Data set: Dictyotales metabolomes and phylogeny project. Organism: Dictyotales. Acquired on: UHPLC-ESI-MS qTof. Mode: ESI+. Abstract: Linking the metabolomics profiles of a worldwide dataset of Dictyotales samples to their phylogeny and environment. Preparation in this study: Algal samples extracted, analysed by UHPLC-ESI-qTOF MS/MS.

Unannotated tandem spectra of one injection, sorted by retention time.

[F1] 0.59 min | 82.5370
peak|mass|I
1|55.9329|918
2|56.9652|1000
3|71.9488|229
4|77.0081|902
5|79.0171|180
6|80.0350|148

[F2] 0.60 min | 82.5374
peak|mass|I
1|55.9298|97
2|58.9977|252
3|62.0249|117
4|63.9407|184
5|71.0287|233
6|77.0071|1000
7|78.0086|146
8|79.0080|214
9|80.0357|136
10|81.0346|126

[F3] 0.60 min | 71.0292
peak|mass|I
1|55.9285|158
2|58.9976|1000
3|62.1611|75
4|67.9966|383
5|68.0043|108
6|68.5264|475
7|71.0283|283

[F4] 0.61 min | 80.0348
peak|mass|I
1|49.9882|328
2|56.9654|284
3|58.9975|716
4|67.9985|478
5|77.0091|1000

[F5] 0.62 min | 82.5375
peak|mass|I
1|56.9650|307
2|58.9975|331
3|60.9963|301
4|61.0260|108
5|71.0295|126
6|77.0080|1000
7|78.0080|211
8|78.0344|319
9|79.0064|205
10|81.0319|108

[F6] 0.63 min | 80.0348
peak|mass|I
1|56.9650|477
2|58.9979|154
3|60.9946|261
4|61.0122|169
5|68.9929|185
6|71.0271|169
7|74.9766|154
8|77.0071|1000
9|78.0094|169

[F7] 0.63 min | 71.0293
peak|mass|I
1|49.0998|60
2|58.9980|1000
3|60.0001|112
4|62.0466|75
5|66.5275|127
6|67.9984|231
7|68.5265|291
8|68.9174|75
9|71.0291|187

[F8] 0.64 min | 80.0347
peak|mass|I
1|56.9656|833
2|58.9969|271
3|63.0223|375
4|64.9522|1000
5|71.0302|188
6|76.9852|292
7|77.0094|250

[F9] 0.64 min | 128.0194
peak|mass|I
1|97.0083|49
2|100.0234|55
3|105.0030|147
4|118.0343|338
5|119.0336|57
6|120.0312|43
7|120.9794|60
8|123.0140|1000
9|124.0130|103
10|125.0122|113

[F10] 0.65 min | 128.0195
peak|mass|I
1|97.0056|89
2|100.0218|74
3|105.0027|219
4|117.9448|92
5|118.0351|393
6|119.0376|64
7|119.0467|91
8|123.0140|1000
9|124.0150|163
10|125.0132|94

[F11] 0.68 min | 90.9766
peak|mass|I
1|56.3520|615
2|62.9805|1000

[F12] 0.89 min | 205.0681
peak|mass|I
1|61.0836|85
2|85.0295|314
3|86.0964|77
4|90.9004|75
5|143.0362|77
6|146.0520|95
7|146.9594|270
8|147.9688|69
9|179.1252|103
10|205.0677|1000

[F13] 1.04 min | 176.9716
peak|mass|I
1|91.0530|1000
2|97.0074|321
3|108.9564|167
4|108.9617|173
5|125.0484|167
6|125.9477|205
7|146.9594|179
8|153.9528|340
9|166.0365|205
10|174.9832|179

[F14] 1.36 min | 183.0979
peak|mass|I
1|90.9487|354
2|97.9669|199
3|108.9589|701
4|116.9756|287
5|126.9692|418
6|131.9745|1000
7|148.9767|287
8|150.9702|215
9|155.9877|291
10|164.9478|227

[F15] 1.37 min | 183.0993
peak|mass|I
1|90.9481|247
2|97.9705|342
3|106.9639|380
4|108.9579|1000
5|113.9621|285
6|115.0534|230
7|131.9739|658
8|154.9631|247
9|159.9675|451
10|183.0988|468

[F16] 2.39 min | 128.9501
peak|mass|I
1|55.9339|554
2|56.0481|163
3|71.9319|169
4|82.0640|428
5|83.0592|229
6|84.9627|175
7|97.0079|1000
8|100.0787|283
9|125.0034|175
10|125.9617|307

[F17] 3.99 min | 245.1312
peak|mass|I
1|98.0598|350
2|120.0803|1000
3|121.0821|184
4|139.8472|179
5|154.0733|471
6|190.0900|179
7|194.9787|211
8|198.0417|238
9|217.1329|220
10|222.9591|229

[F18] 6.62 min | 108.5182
peak|mass|I
1|55.9353|253
2|67.0542|113
3|72.9372|148
4|87.0040|1000
5|90.9459|444
6|96.0094|482
7|97.0117|127
8|99.9485|271
9|105.9337|53
10|106.0203|46

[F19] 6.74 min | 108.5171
peak|mass|I
1|72.9356|303
2|78.0070|247
3|87.0046|1000
4|88.9531|208
5|90.9480|427
6|95.0125|247
7|96.0093|208
8|99.9482|202
9|106.0152|225
10|106.9624|354

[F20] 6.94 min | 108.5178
peak|mass|I
1|55.9349|281
2|67.0589|149
3|70.9421|102
4|72.9366|200
5|87.0030|1000
6|90.9480|217
7|96.0097|477
8|97.0066|196
9|99.9503|200
10|106.9703|192

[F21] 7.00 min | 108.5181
peak|mass|I
1|55.9326|141
2|57.9338|94
3|68.9548|134
4|70.9424|114
5|87.0034|1000
6|90.9499|227
7|96.0096|321
8|96.0280|114
9|97.0092|217
10|99.9478|211

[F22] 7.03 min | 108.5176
peak|mass|I
1|55.9339|108
2|57.9363|154
3|72.9369|185
4|86.0059|101
5|87.0038|1000
6|88.0053|122
7|90.9488|371
8|96.0097|420
9|106.0158|108
10|106.9620|119

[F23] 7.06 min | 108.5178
peak|mass|I
1|62.9760|155
2|67.0421|120
3|87.0040|1000
4|88.0044|148
5|90.9489|303
6|96.0090|205
7|97.0040|79
8|97.0134|133
9|99.9513|227
10|106.9635|174

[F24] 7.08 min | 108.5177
peak|mass|I
1|56.9608|154
2|68.9532|159
3|86.0068|211
4|87.0043|1000
5|90.9476|325
6|92.9853|159
7|96.0083|508
8|99.9461|207
9|99.9517|146
10|106.9605|154

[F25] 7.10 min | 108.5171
peak|mass|I
1|55.9366|145
2|56.9644|104
3|72.9367|260
4|81.0689|90
5|86.0069|166
6|87.0047|1000
7|90.9485|633
8|96.0105|263
9|97.0086|128
10|99.9492|201

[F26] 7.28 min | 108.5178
peak|mass|I
1|55.9336|107
2|56.9661|97
3|65.0397|110
4|73.9353|78
5|87.0037|1000
6|90.9476|251
7|96.0100|395
8|97.0098|357
9|99.9481|88
10|106.9648|151

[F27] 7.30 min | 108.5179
peak|mass|I
1|56.9650|170
2|57.9342|217
3|60.8957|90
4|72.9372|123
5|87.0042|1000
6|90.9473|350
7|96.0091|433
8|98.0151|83
9|105.9386|116
10|106.0150|123

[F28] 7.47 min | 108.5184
peak|mass|I
1|55.9353|117
2|56.9644|143
3|57.9304|91
4|72.9349|151
5|87.0035|1000
6|90.9474|675
7|93.9553|95
8|96.0096|818
9|97.0097|117
10|99.9527|251

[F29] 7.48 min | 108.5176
peak|mass|I
1|55.9340|117
2|65.0368|54
3|72.9351|114
4|84.0034|39
5|87.0038|1000
6|90.9487|246
7|91.0538|78
8|96.0098|242
9|97.0100|112
10|106.0175|143

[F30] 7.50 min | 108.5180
peak|mass|I
1|55.9343|92
2|72.9379|94
3|81.9383|72
4|86.0062|114
5|87.0041|1000
6|88.0051|94
7|90.9477|231
8|96.0092|271
9|97.0090|225
10|106.9090|76
